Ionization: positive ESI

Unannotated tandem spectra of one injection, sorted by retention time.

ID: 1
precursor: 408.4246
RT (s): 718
MZ  rel. int.
109.102  0.72
134.066  0.74
142.949  0.68
147.130  0.64
180.056  0.77
194.056  0.68
198.895  0.66
210.933  0.64
212.052  0.77
217.926  0.64
223.869  0.64
225.901  0.64
228.892  0.64
239.888  0.70
241.962  0.77
250.017  0.74
257.054  0.64
265.868  0.64
279.859  0.68
280.089  0.74
282.878  0.68
287.233  0.66
298.977  0.79
301.100  0.68
306.884  0.72
313.834  0.70
319.098  0.81
338.840  0.68
358.936  0.68
363.314  0.66
365.284  0.79
384.245  0.68
385.850  1.00
386.894  0.72
391.369  0.74
408.422  0.98

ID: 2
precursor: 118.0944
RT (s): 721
MZ  rel. int.
76.960  1.00
101.949  0.36
105.038  0.77
111.985  0.47
113.965  0.40
114.042  0.91
115.962  0.49
116.137  0.13

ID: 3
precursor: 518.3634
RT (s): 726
MZ  rel. int.
79.067  0.12
88.037  0.09
93.068  0.17
95.084  0.09
98.986  0.21
106.052  0.27
123.115  0.08
133.100  0.11
144.914  0.12
149.093  0.08
155.009  0.09
184.076  0.29
199.132  0.09
201.175  0.09
209.136  0.11
228.946  0.09
246.950  0.08
260.057  0.13
261.222  0.34
335.261  1.00
335.318  0.10
336.259  0.20
338.842  0.10
348.244  0.12
350.807  0.09
361.272  0.09
399.206  0.10
415.222  0.15
416.280  0.11
421.896  0.08
423.001  0.08
436.746  0.09
467.766  0.13
472.311  0.10
473.889  0.08
496.049  0.09

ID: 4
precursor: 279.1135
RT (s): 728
MZ  rel. int.
77.039  0.21
85.029  0.12
88.956  0.12
91.054  0.13
128.064  0.13
149.024  1.00
150.992  0.22
152.069  0.14
153.949  0.19
153.960  0.32
154.071  0.26
157.086  0.12
158.974  0.37
161.096  0.12
162.966  0.25
165.029  0.12
167.996  0.16
168.008  0.12
171.051  0.12
173.035  0.21
173.044  0.15
174.982  0.12
176.984  0.77
177.000  0.23
177.978  0.31
189.994  0.13
200.002  0.20
201.049  0.24
211.878  0.17
214.931  0.14
219.031  0.20
219.057  0.48
222.995  0.18
238.078  0.13
251.912  0.16
279.115  0.59

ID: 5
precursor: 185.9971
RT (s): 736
MZ  rel. int.
84.960  0.14
96.048  0.06
102.947  0.14
102.960  0.11
103.056  0.11
104.954  0.11
113.966  0.11
114.957  0.13
115.966  0.12
115.987  0.12
116.950  0.11
116.973  0.20
117.959  0.17
117.982  0.23
118.969  0.64
120.085  0.06
121.157  0.03
123.974  0.11
128.017  0.17
132.965  0.55
133.058  0.04
134.963  0.29
140.151  0.05
144.113  0.08
145.035  0.18
148.963  1.00
150.955  0.28
151.189  0.04
154.984  0.18
155.856  0.06
163.047  0.14
163.963  0.12
164.002  0.14
165.031  0.10
170.084  0.13
178.996  0.12

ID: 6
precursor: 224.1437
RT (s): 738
MZ  rel. int.
74.940  0.03
89.039  0.04
91.055  0.39
93.070  0.30
93.080  0.07
94.072  0.05
98.095  0.05
102.950  0.06
103.057  0.24
115.056  0.03
119.049  0.09
121.065  0.40
121.082  0.06
122.068  0.09
132.959  0.04
148.882  0.03
149.047  0.05
150.978  0.04
152.974  0.05
155.969  0.04
155.982  0.04
161.968  0.04
162.861  0.04
164.043  0.04
165.055  1.00
166.055  0.04
169.033  0.03
170.024  0.05
176.036  0.04
179.974  0.06
184.980  0.04
190.962  0.04
197.039  0.06
210.979  0.04

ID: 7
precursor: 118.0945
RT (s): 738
MZ  rel. int.
90.950  0.69
96.940  0.78
102.946  0.59
106.017  1.00
108.913  0.41
113.961  0.78

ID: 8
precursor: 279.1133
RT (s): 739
MZ  rel. int.
88.966  0.13
92.027  0.19
95.085  0.17
100.969  0.12
107.085  0.26
108.957  0.12
125.015  0.20
133.058  0.14
133.100  0.13
135.939  0.13
141.001  0.13
147.120  0.12
148.990  0.21
149.022  0.81
153.956  0.21
153.991  0.14
158.974  0.25
162.978  0.13
171.011  0.23
176.985  1.00
177.021  0.13
177.986  0.30
179.003  0.19
183.026  0.15
200.002  0.16
202.999  0.19
205.014  0.13
205.087  0.19
206.994  0.13
207.062  0.13
219.055  0.61
219.073  0.43
220.061  0.21
220.077  0.17
238.045  0.13
251.914  0.15

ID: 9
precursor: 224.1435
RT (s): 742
MZ  rel. int.
77.039  0.06
79.054  0.10
80.054  0.11
85.048  0.08
91.055  0.81
91.068  0.15
92.900  0.06
93.072  0.38
94.075  0.06
95.047  0.07
107.059  0.06
107.084  0.07
107.947  0.06
117.984  0.05
119.050  0.15
120.060  0.06
121.064  0.31
121.077  0.12
132.964  0.18
132.972  0.14
142.961  0.06
155.978  0.15
157.983  0.06
161.971  0.07
163.040  0.12
163.064  0.06
163.082  0.06
165.054  1.00
165.068  0.17
166.057  0.22
177.957  0.08
182.067  0.07
184.107  0.06
189.975  0.06
200.975  0.12
209.129  0.06

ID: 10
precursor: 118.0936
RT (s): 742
MZ  rel. int.
82.012  0.14
84.020  0.08
98.942  0.08
100.059  0.12
105.038  0.22
105.045  0.30
114.022  0.13
114.053  0.29
118.097  1.00

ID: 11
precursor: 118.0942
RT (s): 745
MZ  rel. int.
75.925  0.54
113.961  1.00

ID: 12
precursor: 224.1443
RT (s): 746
MZ  rel. int.
79.056  0.11
89.042  0.05
91.053  0.22
92.050  0.09
92.057  0.09
92.066  0.05
93.070  0.42
95.051  0.05
103.036  0.05
103.055  0.05
107.079  0.06
115.962  0.06
116.968  0.06
121.039  0.10
121.066  0.35
121.077  0.06
121.104  0.05
132.955  0.05
132.967  0.08
148.972  0.05
149.024  0.96
150.029  0.14
150.978  0.05
151.038  0.05
151.999  0.05
153.959  0.06
156.986  0.04
164.084  0.06
165.055  1.00
165.077  0.07
166.057  0.17
169.171  0.05
173.126  0.05
176.986  0.04
200.975  0.05
200.990  0.05

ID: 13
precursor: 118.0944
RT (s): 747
MZ  rel. int.
86.064  0.37
100.943  1.00
113.030  0.93

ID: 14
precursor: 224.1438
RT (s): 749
MZ  rel. int.
80.055  0.11
80.081  0.09
83.019  0.09
89.039  0.17
91.055  1.00
92.059  0.10
93.069  0.95
94.070  0.07
103.055  0.17
107.051  0.09
117.018  0.10
117.937  0.09
119.045  0.09
119.059  0.17
119.952  0.08
120.053  0.08
121.065  0.87
121.087  0.08
122.083  0.10
130.942  0.10
140.951  0.10
145.011  0.08
149.023  0.59
149.037  0.11
150.142  0.08
155.967  0.17
156.974  0.07
161.971  0.14
163.044  0.14
163.072  0.07
164.986  0.10
165.053  0.89
212.925  0.12
222.027  0.09
222.109  0.09
222.152  0.08

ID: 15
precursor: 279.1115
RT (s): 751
MZ  rel. int.
84.960  0.17
90.948  0.29
115.077  0.19
125.006  0.18
130.986  0.18
131.972  0.16
136.954  0.51
137.987  0.18
145.026  0.22
149.022  1.00
150.027  0.46
153.071  0.17
153.953  0.32
159.967  0.18
173.057  0.16
174.972  0.32
176.983  0.49
177.005  0.59
177.985  0.37
183.035  0.20
192.097  0.20
194.981  0.18
196.004  0.18
201.049  0.17
202.998  0.23
207.104  0.21
209.982  0.18
210.942  0.20
219.051  0.49
219.063  0.77
221.885  0.19
224.057  0.19
228.902  0.18
231.005  0.20
259.078  0.21
259.182  0.20

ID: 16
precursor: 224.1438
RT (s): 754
MZ  rel. int.
91.055  0.35
91.101  0.06
92.060  0.14
93.032  0.07
93.069  0.59
93.081  0.10
94.076  0.07
103.055  0.06
105.049  0.06
107.051  0.06
114.958  0.10
119.048  0.23
121.065  0.53
122.073  0.12
130.945  0.05
132.957  0.12
132.989  0.06
141.960  0.07
145.102  0.05
150.965  0.06
156.982  0.05
159.008  0.06
161.970  0.05
163.042  0.20
165.054  1.00
165.085  0.12
167.968  0.06
177.057  0.06
177.957  0.06
180.200  0.06
196.030  0.09
199.042  0.05
204.020  0.05
204.942  0.05
206.081  0.06
219.892  0.05

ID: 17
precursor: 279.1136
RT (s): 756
MZ  rel. int.
84.960  0.17
114.982  0.21
115.049  0.18
118.089  0.16
121.029  0.31
129.064  0.33
135.071  0.18
141.053  0.17
143.884  0.20
149.023  1.00
153.958  0.43
160.977  0.17
162.974  0.18
167.038  0.30
172.947  0.17
173.051  0.35
176.986  0.66
179.003  0.31
183.043  0.17
188.921  0.21
201.051  0.24
204.030  0.29
213.934  0.32
218.008  0.18
218.028  0.19
219.055  0.93
220.094  0.18
221.081  0.17
227.884  0.18
238.056  0.20
254.923  0.18
256.910  0.21
260.081  0.28
260.924  0.20
277.255  0.18
279.111  0.51

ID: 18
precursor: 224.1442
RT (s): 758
MZ  rel. int.
79.057  0.11
91.054  0.53
91.067  0.11
92.058  0.05
92.077  0.05
93.070  0.34
93.969  0.05
104.072  0.07
115.961  0.05
117.980  0.09
119.050  0.11
120.060  0.06
121.028  0.06
121.066  0.31
121.961  0.07
122.072  0.05
124.111  0.06
135.041  0.05
148.963  0.06
149.023  0.10
149.108  0.06
153.964  0.05
155.970  0.12
156.990  0.06
159.944  0.06
161.971  0.08
161.989  0.05
163.098  0.06
165.055  1.00
166.061  0.11
169.035  0.06
171.976  0.06
178.957  0.05
207.036  0.06
207.144  0.06
214.987  0.06

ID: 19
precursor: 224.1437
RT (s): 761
MZ  rel. int.
77.040  0.11
81.033  0.08
83.929  0.09
91.052  0.37
91.061  0.09
92.057  0.14
93.071  0.80
95.050  0.09
96.940  0.08
105.049  0.09
107.051  0.09
111.042  0.08
116.980  0.08
118.964  0.07
119.046  0.24
121.066  0.38
121.075  0.09
121.100  0.09
135.044  0.08
139.981  0.07
146.961  0.07
149.025  0.12
151.971  0.07
155.018  0.08
155.975  0.17
156.980  0.07
157.979  0.10
161.982  0.10
165.056  1.00
166.061  0.09
166.989  0.08
171.029  0.17
179.982  0.09
185.964  0.08
196.939  0.09
200.971  0.18

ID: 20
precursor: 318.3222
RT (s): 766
MZ  rel. int.
84.956  0.37
97.100  0.90
117.959  0.43
119.956  0.46
129.059  0.49
129.067  0.37
140.066  0.42
143.143  0.48
169.003  0.42
188.852  0.40
195.019  0.42
196.936  0.82
201.001  0.40
201.092  0.43
214.987  0.58
217.904  0.40
222.892  0.45
223.915  0.43
225.896  0.40
227.884  0.37
232.919  0.37
233.920  0.43
235.947  0.54
236.875  0.37
242.060  0.40
251.904  0.58
251.921  0.39
252.938  0.42
263.239  0.40
271.910  0.39
271.925  0.64
272.854  0.63
282.283  1.00
287.887  0.43
301.220  0.48
314.835  0.48

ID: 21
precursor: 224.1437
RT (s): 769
MZ  rel. int.
79.053  0.07
80.072  0.08
84.959  0.07
91.054  0.80
92.047  0.45
93.057  0.41
93.071  1.00
94.040  0.10
94.084  0.09
95.047  0.08
119.042  0.15
119.053  0.26
120.040  0.32
120.056  0.13
120.068  0.08
121.052  0.48
121.065  0.96
122.056  0.25
127.075  0.08
147.055  0.08
154.961  0.07
156.971  0.07
161.967  0.09
161.971  0.14
161.974  0.08
165.011  0.08
165.053  0.67
166.059  0.23
170.973  0.07
172.959  0.08
173.140  0.08
175.004  0.07
178.969  0.08
187.963  0.09
195.090  0.25
206.080  0.09

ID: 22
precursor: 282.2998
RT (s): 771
MZ  rel. int.
116.973  0.43
140.050  0.33
148.147  0.41
150.067  0.31
150.097  0.31
155.994  0.29
168.975  0.28
170.995  0.31
171.968  0.36
177.125  0.27
181.161  0.36
192.911  0.30
193.015  0.32
196.972  0.28
202.048  0.37
205.012  0.33
211.204  0.27
214.945  0.33
220.067  0.27
221.035  0.35
223.908  0.29
226.897  0.57
231.901  0.34
232.991  0.30
233.901  0.34
236.910  0.36
238.997  0.31
249.918  1.00
251.913  0.41
256.907  0.34
257.057  0.31
259.893  0.46
259.948  0.63
261.895  0.55
264.269  0.63
279.907  0.30

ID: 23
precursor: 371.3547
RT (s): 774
MZ  rel. int.
132.989  0.04
209.876  0.04
268.240  0.05
268.263  1.00
268.291  0.08
268.313  0.05
269.267  0.11
269.276  0.11
315.262  0.03
348.157  0.04

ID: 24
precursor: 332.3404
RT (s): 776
MZ  rel. int.
123.120  0.14
169.063  0.13
182.900  0.14
193.884  0.20
198.120  0.12
199.877  0.18
219.878  0.20
219.903  0.32
220.913  0.12
226.087  0.14
226.875  0.12
231.901  0.21
234.883  0.12
235.898  0.13
238.915  0.13
242.930  0.14
248.910  0.13
255.895  0.13
260.949  0.15
265.906  0.13
265.961  0.13
268.912  0.20
270.285  0.14
271.111  0.16
278.288  0.19
279.267  0.17
279.969  0.16
284.295  0.21
284.882  0.31
286.879  0.25
291.959  0.17
296.299  0.77
297.282  0.13
297.302  0.34
314.305  1.00
315.312  0.24

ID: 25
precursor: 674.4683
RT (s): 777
MZ  rel. int.
118.087  0.11
143.026  0.10
169.068  0.14
182.073  0.05
183.079  0.20
183.087  0.14
184.089  0.28
184.105  0.07
185.093  0.06
201.095  0.74
201.126  0.08
202.098  0.76
246.089  1.00
247.091  0.09
247.107  0.06
479.301  0.10
517.356  0.05
518.323  0.07
519.331  0.06
543.372  0.05
576.391  0.36
577.403  0.13
578.369  0.05
594.405  0.36
595.423  0.09
596.406  0.06
611.371  0.07
612.412  0.19
613.415  0.12
630.432  0.32
631.438  0.22
638.381  0.15
638.413  0.33
638.438  0.06
639.409  0.24
640.392  0.09

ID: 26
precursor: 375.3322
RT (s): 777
MZ  rel. int.
104.059  0.70
111.078  0.53
139.051  0.55
142.050  0.50
173.116  0.62
197.128  0.62
199.037  0.53
205.003  0.47
206.041  0.52
207.117  0.95
208.145  0.53
209.887  0.48
211.894  0.65
215.924  0.57
219.117  0.47
221.133  0.95
222.963  0.57
223.150  0.68
226.894  0.65
236.886  0.57
249.173  0.98
249.197  0.55
249.907  0.77
250.972  0.50
251.193  1.00
258.976  0.87
263.189  0.55
283.963  0.52
287.945  0.50
308.996  0.48
323.816  0.53
331.871  0.50
334.884  0.73
335.873  0.57
336.836  0.70
340.869  0.57

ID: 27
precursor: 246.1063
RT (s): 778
MZ  rel. int.
84.960  0.26
86.963  0.20
95.059  0.21
100.036  0.45
105.067  0.18
111.020  0.21
116.028  0.18
118.082  0.35
118.943  0.18
122.972  0.18
133.979  0.45
135.969  0.20
136.091  0.18
137.020  0.31
138.956  0.20
142.983  0.21
143.025  1.00
149.135  0.23
151.025  0.21
161.973  0.18
163.966  0.25
169.066  0.62
169.089  0.20
172.975  0.18
175.073  0.23
180.015  0.22
184.093  0.64
188.079  0.18
199.900  0.28
202.099  0.68
212.874  0.18
219.878  0.26
223.878  0.23
229.861  0.18
238.912  0.21
243.919  0.20

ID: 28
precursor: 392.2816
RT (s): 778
MZ  rel. int.
89.060  0.29
93.059  0.28
118.965  0.28
140.064  0.26
149.024  0.35
150.041  0.30
165.066  0.27
167.035  0.54
180.969  0.27
192.906  0.35
194.970  0.26
203.179  0.29
213.945  0.34
215.142  0.26
231.983  0.30
238.922  0.28
249.166  0.40
252.176  0.27
259.242  0.81
276.265  0.86
280.902  0.31
282.986  0.27
286.919  0.32
287.885  0.36
291.967  0.29
298.088  0.28
320.804  0.26
326.899  0.31
338.966  0.30
348.803  0.27
362.888  0.30
367.880  0.39
369.120  0.33
375.311  0.74
375.336  0.41
376.309  1.00

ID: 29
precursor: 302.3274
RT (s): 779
MZ  rel. int.
95.084  0.17
97.065  0.12
100.076  0.11
109.094  0.13
113.060  0.17
119.947  0.11
174.911  0.11
194.103  0.15
208.886  0.11
212.996  0.11
213.184  0.12
219.873  0.21
222.899  0.12
222.917  0.12
224.075  0.12
228.893  0.13
233.901  0.11
238.920  0.21
240.101  0.13
240.268  0.15
247.164  0.12
251.913  0.30
253.906  0.14
254.281  0.35
255.285  0.11
257.879  0.11
266.288  0.20
267.285  0.19
283.285  0.13
284.297  1.00
284.318  0.44
285.295  0.32
285.307  0.20
297.921  0.11
300.324  0.16
300.344  0.13

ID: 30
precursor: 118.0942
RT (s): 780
MZ  rel. int.
91.054  0.64
96.012  1.00
102.952  0.72
